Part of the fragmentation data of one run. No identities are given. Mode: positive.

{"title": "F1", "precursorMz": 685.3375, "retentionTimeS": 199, "mzs": [137.0972,241.1096,271.1429,309.9146,336.1075,366.7580,375.2146,385.1273,397.1816,401.1216,433.2041,442.0934,452.9770,481.0965,483.1478,512.4404,518.1931,521.2409,547.1024,584.6399,610.9470,611.6617,622.0208,627.3557,628.3489,629.3634,682.4458,682.6766], "intensities": [0.11,0.09,0.09,0.08,0.09,0.09,0.10,0.09,0.11,0.09,0.08,0.11,0.07,0.07,0.07,0.10,0.07,0.08,0.09,0.10,0.08,0.15,0.10,1.00,0.23,0.10,0.08,0.07]}

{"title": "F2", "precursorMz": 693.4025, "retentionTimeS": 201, "mzs": [103.0748,105.0697,118.0940,133.0846,147.1017,175.0920,177.1110,209.1339,219.1209,221.1464,223.1574,227.0882,239.1475,253.1642,283.1718,320.1928,352.8596,354.2339,357.0902,421.2729,432.2943,560.7729,561.3650,605.3713,621.9435,628.2234,664.2069,691.4150], "intensities": [0.90,0.23,0.18,1.00,0.74,0.19,0.65,0.31,0.23,0.48,0.20,0.19,0.31,0.26,0.37,0.21,0.18,0.19,0.18,0.18,0.28,0.19,0.20,0.27,0.20,0.21,0.20,0.21]}

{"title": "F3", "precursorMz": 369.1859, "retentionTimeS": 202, "mzs": [89.0587,102.0685,103.0395,103.0736,104.0781,167.0712,167.0849,189.1015,194.1161,195.0981,217.0928,232.1250,251.1297,256.1768,277.0952,293.1375,306.1092,308.1628,309.1685,311.1672,353.1680,363.2098,366.6964,367.1509,367.2083,367.2695], "intensities": [0.09,0.35,0.24,0.46,0.26,0.25,0.22,0.30,0.18,0.18,0.14,0.26,0.50,0.38,0.21,0.35,0.24,0.19,0.38,0.22,0.13,0.26,0.26,0.20,1.00,0.16]}

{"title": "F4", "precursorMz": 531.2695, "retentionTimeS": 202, "mzs": [85.0683,89.0594,90.0620,101.0576,133.0857,135.0975,145.0837,177.1117,178.1134,195.1212,239.1498,258.1558,283.1752,284.1780,327.2000,332.8635,339.1976,354.2207,371.2278,415.2559,451.5005,459.2874,486.1573,498.4918,503.3115,510.0017,528.2792,528.8052], "intensities": [0.07,0.58,0.11,0.22,1.00,0.08,0.07,0.70,0.18,0.08,0.18,0.13,0.21,0.07,0.11,0.07,0.11,0.07,0.13,0.12,0.07,0.11,0.07,0.10,0.09,0.09,0.11,0.19]}

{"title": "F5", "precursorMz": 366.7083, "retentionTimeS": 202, "mzs": [89.0551,103.0383,103.0762,112.9906,133.0816,147.0990,155.0992,174.0690,189.1654,191.0711,203.1589,207.0624,248.1071,251.0820,251.1247,291.8952,292.1279,300.8843,321.1501,327.1963,327.9881,339.2050,343.1702,343.6648,349.1981,365.1325,365.1911], "intensities": [0.23,0.71,1.00,0.20,0.38,0.27,0.25,0.22,0.22,0.19,0.24,0.21,0.21,0.22,0.81,0.21,0.23,0.19,0.21,0.21,0.18,0.27,0.30,0.31,0.19,0.20,0.29]}

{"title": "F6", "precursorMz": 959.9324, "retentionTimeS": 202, "mzs": [201.1344,237.0634,258.1189,303.1217,363.1537,431.0530,471.1299,532.7669,573.2338,633.3511,654.9361,666.2006,680.8392,704.0154,707.2478,710.1814,772.9314,774.0583,799.3664,812.6975,817.4877,841.0954,868.7756,879.0703,911.2811,922.0114,939.7755,958.0010], "intensities": [0.60,0.38,0.65,0.64,0.59,0.44,0.61,0.50,0.63,0.45,0.66,0.43,0.89,0.46,0.57,0.37,1.00,0.47,0.76,0.76,0.56,0.56,0.71,0.70,0.89,0.47,0.95,0.50]}

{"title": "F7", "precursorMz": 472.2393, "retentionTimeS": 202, "mzs": [86.0992,89.0571,133.0955,157.0794,161.0487,196.0558,218.0993,223.0733,232.1219,238.0710,260.9149,304.8689,331.1035,343.0560,351.1374,392.2008,417.4364,420.0793,422.9887,429.1190,429.9077,431.1720,435.6751,439.9380,457.4868,461.7733,469.7414,470.2452], "intensities": [0.81,0.77,0.63,0.54,0.51,0.67,1.00,0.57,0.65,0.84,0.59,0.64,0.58,0.62,0.50,0.51,0.73,0.54,0.56,0.80,0.56,0.51,0.72,0.50,0.85,0.75,0.81,0.96]}

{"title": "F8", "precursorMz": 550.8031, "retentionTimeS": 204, "mzs": [89.0587,133.0872,177.1087,189.1109,195.1245,221.1368,239.1448,247.0754,277.0962,289.1066,305.1536,422.7252,437.2314,449.2365,481.2604,498.3103,525.1182,526.9860,531.8186,537.2941,538.2941,539.8281,542.3087,542.8092,543.3176,544.8203,546.3018,550.8071], "intensities": [0.46,0.74,0.39,0.16,0.19,0.26,0.20,0.15,0.16,0.17,0.27,0.18,0.20,0.18,0.16,0.21,0.17,0.17,0.26,0.18,0.26,0.40,0.64,0.29,0.23,0.15,0.17,1.00]}

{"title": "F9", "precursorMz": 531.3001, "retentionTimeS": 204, "mzs": [89.0578,101.0587,131.0690,133.0840,134.0865,167.0688,176.0991,177.1103,221.1357,239.1472,280.1882,310.1584,319.1152,335.1435,356.2451,371.2251,395.4833,403.7173,412.3365,427.2419,436.3111,463.7845,489.8295,493.6581,507.4923,509.8289,510.0097,531.3016], "intensities": [0.49,0.16,0.16,1.00,0.21,0.14,0.14,0.86,0.32,0.14,0.22,0.14,0.16,0.15,0.14,0.15,0.17,0.19,0.15,0.16,0.18,0.15,0.16,0.14,0.22,0.25,0.15,0.27]}

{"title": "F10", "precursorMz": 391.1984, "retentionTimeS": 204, "mzs": [89.0564,103.0752,133.0860,145.0835,147.0999,173.1013,177.1102,188.1022,191.0653,207.0502,210.1142,217.1269,232.1416,233.0653,283.1674,348.8406,361.1817,371.7361,380.2231,381.2115,388.7117,388.8908,389.2000,389.2553], "intensities": [0.12,0.16,0.11,0.11,0.12,0.15,0.28,0.10,0.11,0.11,0.17,0.11,0.17,0.14,0.14,0.12,0.13,0.10,0.24,0.23,0.33,0.22,1.00,0.14]}

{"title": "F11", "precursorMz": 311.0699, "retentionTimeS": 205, "mzs": [92.0469,108.0428,110.0604,155.0677,156.0111,156.0759,157.0802,173.0603,218.0216,230.0848,236.0322,245.1024], "intensities": [0.04,0.32,0.03,0.06,0.65,1.00,0.06,0.04,0.20,0.04,0.06,0.35]}

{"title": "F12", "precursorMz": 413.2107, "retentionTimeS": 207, "mzs": [89.0592,103.0758,104.0799,133.0844,147.1015,166.0886,177.1164,184.0845,232.1285,233.0588,243.1257,253.1680,262.1234,276.1485,283.1576,311.1060,315.1811,315.8259,347.1245,360.8617,388.7121,389.7109,391.1956,403.7358,410.2249,410.7224,411.2122], "intensities": [0.35,1.00,0.14,0.87,0.37,0.14,0.27,0.18,0.26,0.14,0.16,0.15,0.14,0.16,0.15,0.15,0.23,0.16,0.17,0.17,0.16,0.19,0.15,0.17,0.17,0.74,0.23]}

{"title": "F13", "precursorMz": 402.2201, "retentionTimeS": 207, "mzs": [89.0583,90.0623,102.0680,103.0750,133.0856,134.0869,147.1025,166.0883,173.0965,177.1097,182.0952,189.0422,191.1278,209.1358,210.1129,221.1322,233.0691,233.1033,239.1448,243.1635,243.7913,283.1819,284.1775,298.6729,308.1781,309.1904,327.1996,332.1773], "intensities": [0.81,0.18,0.11,1.00,0.88,0.09,0.54,0.13,0.12,0.54,0.09,0.07,0.13,0.10,0.08,0.08,0.11,0.08,0.09,0.08,0.07,0.09,0.09,0.07,0.08,0.08,0.08,0.09]}

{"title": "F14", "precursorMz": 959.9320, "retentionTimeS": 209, "mzs": [228.0966,254.1512,331.1692,339.1586,376.0797,434.7683,481.0924,491.4068,535.1174,549.1655,555.1976,566.3282,619.2239,653.2241,665.2995,715.2048,718.7311,750.5524,769.7677,834.0428,867.8406,889.1898,921.2631,941.0216,941.4734,957.0319,957.4764,958.3114], "intensities": [0.38,0.47,0.59,0.35,0.77,0.26,0.41,0.59,0.36,0.47,0.49,0.97,0.73,0.55,0.59,0.52,0.41,0.46,0.56,0.49,0.38,0.42,0.32,0.36,0.64,1.00,0.61,0.26]}

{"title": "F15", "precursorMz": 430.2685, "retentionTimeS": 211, "mzs": [89.0573,103.0747,133.0856,147.0607,147.1026,160.0462,177.0653,177.1087,181.0474,184.1183,191.1223,206.1220,209.1413,212.1327,225.0910,227.0657,244.1288,266.2040,312.9326,317.1633,335.1897,343.3276,360.2447,375.2104,383.1477,416.0832,419.2177,426.2418], "intensities": [0.64,1.00,0.20,0.24,0.34,0.17,0.15,0.27,0.19,0.21,0.18,0.23,0.20,0.16,0.15,0.15,0.19,0.16,0.15,0.16,0.18,0.17,0.18,0.17,0.18,0.18,0.14,0.15]}

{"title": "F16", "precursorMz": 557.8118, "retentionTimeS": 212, "mzs": [89.0582,131.0504,131.0688,133.0863,144.0769,177.1098,178.1207,210.1137,221.1369,232.1202,254.1432,283.1733,303.1432,327.2006,339.1542,371.2355,377.6783,408.2211,411.1793,455.2665,492.8256,527.2129,542.9654,547.3202,549.3126,550.3247,555.8635,557.8076], "intensities": [0.42,0.21,0.19,1.00,0.19,0.49,0.20,0.20,0.37,0.16,0.24,0.26,0.16,0.18,0.17,0.34,0.17,0.16,0.20,0.16,0.21,0.19,0.22,0.23,0.69,0.35,0.20,0.56]}

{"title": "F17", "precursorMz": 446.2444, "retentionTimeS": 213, "mzs": [89.0586,102.0651,103.0748,124.0824,133.0858,134.0867,144.0746,147.1012,151.0826,165.1109,166.0875,175.0960,177.1109,188.1040,191.1242,195.1221,209.1377,210.1160,217.1215,221.1380,283.1756,327.1978,341.2274,393.2100,397.2367], "intensities": [0.38,0.14,1.00,0.12,0.99,0.14,0.15,0.67,0.15,0.11,0.09,0.10,0.54,0.19,0.09,0.14,0.11,0.11,0.20,0.14,0.10,0.13,0.09,0.09,0.08]}

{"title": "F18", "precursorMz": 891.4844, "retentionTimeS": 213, "mzs": [103.0743,169.1234,209.0719,271.0961,283.1687,293.1808,362.0940,383.2238,409.1290,417.1694,423.0371,516.6588,590.0438,602.9774,610.1634,614.0051,677.7573,683.8067,684.7312,693.6487,759.9957,770.2200,867.4553,877.3179,880.1124,887.4702,888.5858,889.5778], "intensities": [0.76,0.83,0.64,0.83,0.73,0.56,0.73,0.66,0.55,0.79,0.63,0.75,0.69,0.52,0.50,0.59,0.54,0.95,0.60,0.56,0.56,0.50,0.57,0.72,0.69,1.00,0.53,0.50]}

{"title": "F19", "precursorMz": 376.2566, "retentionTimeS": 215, "mzs": [91.0531,93.0679,98.0670,167.1097,191.1064,225.2082,242.9494,244.8704,254.2637,257.1746,257.7288,258.1235,258.1774,259.1778,278.8766,286.3511,290.0954,298.2072,309.8983,321.1231,323.8504,357.1866,359.1813,359.2472,361.0441,368.1499,369.8604,374.2350], "intensities": [0.06,0.04,0.04,0.04,0.04,0.03,0.04,0.07,0.05,1.00,0.04,0.02,0.25,0.06,0.06,0.08,0.07,0.05,0.09,0.06,0.08,0.06,0.06,0.04,0.05,0.08,0.03,0.03]}

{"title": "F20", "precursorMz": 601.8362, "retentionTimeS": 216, "mzs": [87.0487,89.0588,133.0847,177.1136,178.1090,216.1217,221.1393,239.1414,283.1724,285.1523,287.6859,320.1725,328.1795,355.9346,370.0925,390.8427,410.1578,414.4788,464.7692,481.3038,493.5553,512.7752,518.0790,543.4673,560.3397,594.3468,599.8700,601.8340], "intensities": [0.27,0.93,1.00,0.87,0.33,0.32,0.38,0.28,0.29,0.29,0.47,0.46,0.27,0.32,0.29,0.38,0.34,0.41,0.28,0.38,0.31,0.37,0.29,0.32,0.30,0.33,0.27,0.49]}

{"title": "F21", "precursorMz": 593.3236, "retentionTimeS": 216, "mzs": [90.0618,131.0717,133.0847,155.0919,171.0406,177.1084,186.1156,195.1267,197.1094,209.0836,221.1384,230.1467,277.0406,283.0950,318.0891,351.2008,383.3022,415.2580,432.2892,445.2480,456.7403,457.2365,483.1453,496.7528,506.3070,530.2460,557.3065,578.1880], "intensities": [0.30,0.30,1.00,0.27,0.20,0.50,0.56,0.27,0.31,0.21,0.39,0.24,0.25,0.25,0.23,0.25,0.20,0.23,0.20,0.20,0.25,0.21,0.19,0.19,0.26,0.23,0.31,0.31]}

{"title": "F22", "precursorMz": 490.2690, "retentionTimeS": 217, "mzs": [89.0599,90.0632,103.0743,104.0783,117.0893,133.0851,147.1024,155.1003,173.0977,177.1117,178.1147,188.1021,195.1101,199.1285,209.1419,210.1134,219.1225,221.1117,221.1372,223.1518,225.0797,233.1311,253.1630,283.1759,309.1908,327.1987,341.2142,371.2223], "intensities": [0.39,0.05,1.00,0.10,0.07,0.73,0.39,0.06,0.10,0.34,0.06,0.09,0.08,0.11,0.07,0.08,0.08,0.05,0.10,0.05,0.06,0.05,0.08,0.09,0.08,0.13,0.06,0.06]}

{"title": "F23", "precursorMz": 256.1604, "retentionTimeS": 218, "mzs": [117.8839,158.0819,165.0755,167.0862,168.0890,185.0099,195.0396,200.9231,218.9323,236.9588,237.0287,239.2915,256.1642], "intensities": [0.01,0.05,0.06,1.00,0.16,0.05,0.04,0.13,0.10,0.04,0.08,0.02,0.04]}

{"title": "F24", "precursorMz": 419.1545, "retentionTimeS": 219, "mzs": [89.0595,131.0712,133.0840,167.0680,177.1118,190.0603,205.0833,217.0853,235.0974,236.0827,248.1226,264.0362,269.0859,283.1760,291.0983,294.0810,315.0856,330.1065,331.1170,339.1227,344.1149,351.1237,353.1247,373.1642,383.1488,384.1516,401.1587,403.1633], "intensities": [0.33,0.17,0.28,0.30,0.17,0.15,0.15,0.33,0.11,0.18,0.12,0.10,0.11,0.10,0.17,0.10,0.40,1.00,0.25,0.11,0.10,0.22,0.12,0.11,0.67,0.10,0.77,0.15]}

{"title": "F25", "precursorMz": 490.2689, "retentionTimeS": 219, "mzs": [103.0746,107.0691,120.0861,133.0757,146.1031,147.1070,175.0922,213.1666,214.9145,217.1223,247.0856,279.1793,297.2100,309.0687,332.1593,341.0959,345.1682,353.1797,355.2012,358.1367,374.0688,385.0000,405.0053,405.1422,412.7176,437.2225,459.1196,481.2547], "intensities": [1.00,0.35,0.36,0.37,0.22,0.58,0.58,0.44,0.27,0.33,0.28,0.27,0.30,0.29,0.22,0.43,0.30,0.22,0.25,0.30,0.25,0.54,0.25,0.25,0.30,0.36,0.27,0.29]}

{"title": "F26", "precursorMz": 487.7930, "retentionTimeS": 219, "mzs": [89.0583,103.0751,133.0854,147.0985,167.0793,177.1116,179.1182,187.0323,191.1264,221.1348,222.1578,277.0894,283.1252,297.1861,308.1335,323.1143,330.8897,331.1158,333.8601,334.8692,395.2310,399.8311,401.0446,431.2405,453.2418,459.2806,477.1413,478.1550], "intensities": [0.16,0.34,1.00,0.45,0.17,0.64,0.16,0.28,0.24,0.30,0.29,0.17,0.23,0.15,0.16,0.15,0.16,0.23,0.16,0.19,0.24,0.20,0.22,0.17,0.18,0.18,0.22,0.30]}

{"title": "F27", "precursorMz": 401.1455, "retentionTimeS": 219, "mzs": [136.0764,167.0706,173.0554,206.0870,216.9878,217.0855,219.0805,231.0976,250.0575,282.0786,299.0945,307.0501,309.1212,310.1176,315.0872,317.1033,326.1658,328.0801,330.1357,335.0856,336.1066,339.1197,351.1199,355.0955,383.1519,384.1478,392.9402,401.1510], "intensities": [0.20,0.31,0.14,0.15,0.17,0.38,0.21,0.16,0.28,0.15,0.24,0.19,0.18,0.17,0.30,0.14,0.16,0.19,0.29,0.20,0.14,0.40,0.29,0.17,1.00,0.47,0.14,0.21]}

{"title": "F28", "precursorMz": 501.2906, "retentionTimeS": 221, "mzs": [103.0731,107.0859,113.0604,133.0885,141.0592,145.0906,164.0454,165.0656,177.1135,201.1148,215.1278,216.1200,221.1362,260.0234,272.1871,293.1500,295.1752,337.1023,347.0331,367.1959,384.4033,404.1106,441.1470,442.1430,462.8303,477.1384,480.9264,498.4920], "intensities": [0.26,0.12,0.16,0.27,0.14,0.17,0.13,0.15,0.25,0.15,1.00,0.13,0.12,0.11,0.12,0.16,0.11,0.13,0.09,0.12,0.12,0.10,0.25,0.15,0.09,0.09,0.11,0.10]}

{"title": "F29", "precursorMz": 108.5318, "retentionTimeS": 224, "mzs": [83.6794,88.5074,98.5106], "intensities": [0.06,0.39,1.00]}

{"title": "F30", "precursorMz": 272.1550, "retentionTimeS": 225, "mzs": [88.0750,89.0835,152.0609,155.0863,165.0722,166.0804,167.0846,168.0871,169.1094,183.0795,214.9117,234.9544,246.1244], "intensities": [0.13,0.01,0.03,0.01,0.05,0.03,1.00,0.13,0.01,0.07,0.01,0.01,0.01]}

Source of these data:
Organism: Homo sapiens
Mass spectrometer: maXis
Preparation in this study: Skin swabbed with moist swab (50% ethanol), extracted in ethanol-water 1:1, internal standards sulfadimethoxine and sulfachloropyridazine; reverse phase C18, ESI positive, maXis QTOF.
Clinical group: healthy
Extract: ethanol-water 1:1
Method: C18 reverse phase, ESI positive, maXis
Material: facial skin swab
Project: Shiseido skin samples
